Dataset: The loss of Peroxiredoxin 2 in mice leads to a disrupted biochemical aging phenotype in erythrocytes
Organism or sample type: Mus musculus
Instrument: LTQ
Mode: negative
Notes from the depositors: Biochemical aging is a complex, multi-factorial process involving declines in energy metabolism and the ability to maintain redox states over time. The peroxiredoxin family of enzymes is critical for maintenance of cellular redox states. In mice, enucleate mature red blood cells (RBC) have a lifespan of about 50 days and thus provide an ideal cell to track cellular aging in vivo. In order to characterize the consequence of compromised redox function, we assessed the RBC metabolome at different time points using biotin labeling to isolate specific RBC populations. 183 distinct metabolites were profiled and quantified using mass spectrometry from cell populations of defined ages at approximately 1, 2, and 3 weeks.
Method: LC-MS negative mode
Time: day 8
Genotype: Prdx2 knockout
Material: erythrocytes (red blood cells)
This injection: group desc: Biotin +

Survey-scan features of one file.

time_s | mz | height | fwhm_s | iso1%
383 | 189.3 | 1.2e4 | 7 | -
383 | 327.4 | 3.4e3 | 3 | -
383 | 313.5 | 2.6e3 | 6 | -
383 | 234.0 | 2.2e3 | 4 | -
383 | 394.5 | 1.6e3 | 9 | -
383 | 384.9 | 1.5e3 | 4 | -
383 | 374.6 | 1.5e3 | 7 | -
383 | 506.0 | 1.5e3 | 3 | -
383 | 388.6 | 1.4e3 | 3 | -
383 | 557.2 | 1.4e3 | 3 | -
383 | 498.4 | 1.4e3 | 10 | -
383 | 415.7 | 1.3e3 | 3 | -
383 | 349.4 | 1.2e3 | 6 | -
383 | 470.4 | 1.1e3 | 4 | -
383 | 301.2 | 3.9e3 | 5 | -
383 | 258.4 | 3.8e3 | 2 | -
383 | 399.9 | 3.0e3 | 10 | -
383 | 427.8 | 2.0e3 | 4 | -
383 | 341.7 | 1.3e3 | 5 | -
383 | 466.2 | 1.1e3 | 4 | -
383 | 477.6 | 1.0e3 | 3 | -
383 | 565.7 | 9.5e2 | 3 | -
383 | 297.2 | 7.1e3 | 4 | -
383 | 280.6 | 3.7e3 | 2 | -
383 | 266.4 | 2.3e3 | 5 | -
383 | 325.3 | 2.3e3 | 4 | -
383 | 404.0 | 1.6e3 | 3 | -
383 | 471.6 | 1.5e3 | 5 | -
383 | 424.6 | 1.5e3 | 8 | -
383 | 536.2 | 1.3e3 | 4 | -
383 | 685.0 | 1.3e3 | 2 | -
383 | 506.9 | 1.2e3 | 4 | 31
383 | 554.0 | 1.1e3 | 3 | -
383 | 578.3 | 1.0e3 | 2 | -
383 | 375.9 | 9.6e2 | 4 | -
383 | 525.6 | 9.4e2 | 3 | -
384 | 312.4 | 4.1e3 | 6 | -
384 | 356.4 | 3.8e3 | 4 | -
384 | 208.1 | 3.5e3 | 11 | -
384 | 246.9 | 2.9e3 | 3 | -
384 | 429.7 | 2.5e3 | 6 | -
384 | 264.7 | 2.3e3 | 2 | -
384 | 337.5 | 1.9e3 | 9 | -
384 | 480.6 | 1.7e3 | 3 | -
384 | 648.3 | 1.4e3 | 3 | -
384 | 424.1 | 1.1e3 | 4 | -
384 | 501.5 | 1.0e3 | 5 | -
384 | 194.4 | 4.2e3 | 6 | -
384 | 365.5 | 2.8e3 | 2 | 34
384 | 511.8 | 2.2e3 | 3 | -
384 | 416.3 | 2.0e3 | 4 | -
384 | 345.5 | 1.8e3 | 3 | -
384 | 500.5 | 1.8e3 | 8 | -
384 | 461.1 | 1.3e3 | 8 | -
384 | 290.1 | 1.3e3 | 3 | -
384 | 442.8 | 1.3e3 | 8 | -
384 | 625.7 | 1.3e3 | 3 | -
384 | 391.5 | 1.1e3 | 3 | -
384 | 491.2 | 1.0e3 | 3 | -
384 | 580.1 | 1.0e3 | 3 | -
384 | 576.2 | 9.9e2 | 4 | -
385 | 274.2 | 4.9e3 | 8 | -
385 | 273.2 | 4.7e3 | 6 | -
385 | 418.2 | 3.3e3 | 3 | -
385 | 447.7 | 2.4e3 | 2 | -
385 | 405.5 | 1.7e3 | 4 | -
385 | 576.7 | 1.6e3 | 3 | -
385 | 509.2 | 1.4e3 | 3 | -
385 | 456.1 | 1.4e3 | 2 | -
385 | 445.2 | 1.2e3 | 2 | -
385 | 397.8 | 1.2e3 | 6 | -
385 | 766.5 | 1.1e3 | 3 | -
385 | 524.9 | 1.0e3 | 4 | -
385 | 358.3 | 1.0e3 | 3 | -
385 | 144.3 | 7.4e3 | 4 | -
385 | 272.8 | 4.4e3 | 6 | -
385 | 328.9 | 3.9e3 | 2 | -
385 | 342.7 | 2.3e3 | 4 | -
385 | 476.5 | 2.1e3 | 4 | -
385 | 380.2 | 2.0e3 | 2 | -
385 | 431.4 | 1.7e3 | 3 | -
385 | 461.8 | 1.5e3 | 4 | -
385 | 450.8 | 1.3e3 | 4 | -
385 | 304.3 | 1.3e3 | 2 | -
385 | 407.3 | 1.1e3 | 3 | -
385 | 744.4 | 1.1e3 | 2 | -
385 | 346.1 | 1.1e3 | 3 | -
385 | 368.4 | 1.1e3 | 5 | -
385 | 413.6 | 9.7e2 | 1 | -
385 | 848.4 | 9.4e2 | 3 | -
386 | 518.0 | 1.8e3 | 3 | -
386 | 404.7 | 1.6e3 | 2 | -
386 | 305.3 | 1.3e3 | 10 | -
386 | 607.6 | 1.2e3 | 7 | -
386 | 465.0 | 1.2e3 | 5 | -
386 | 452.5 | 1.1e3 | 2 | -
386 | 670.3 | 1.0e3 | 3 | -
386 | 673.8 | 9.8e2 | 4 | -
386 | 275.0 | 3.5e3 | 7 | -
386 | 240.2 | 1.7e3 | 6 | -
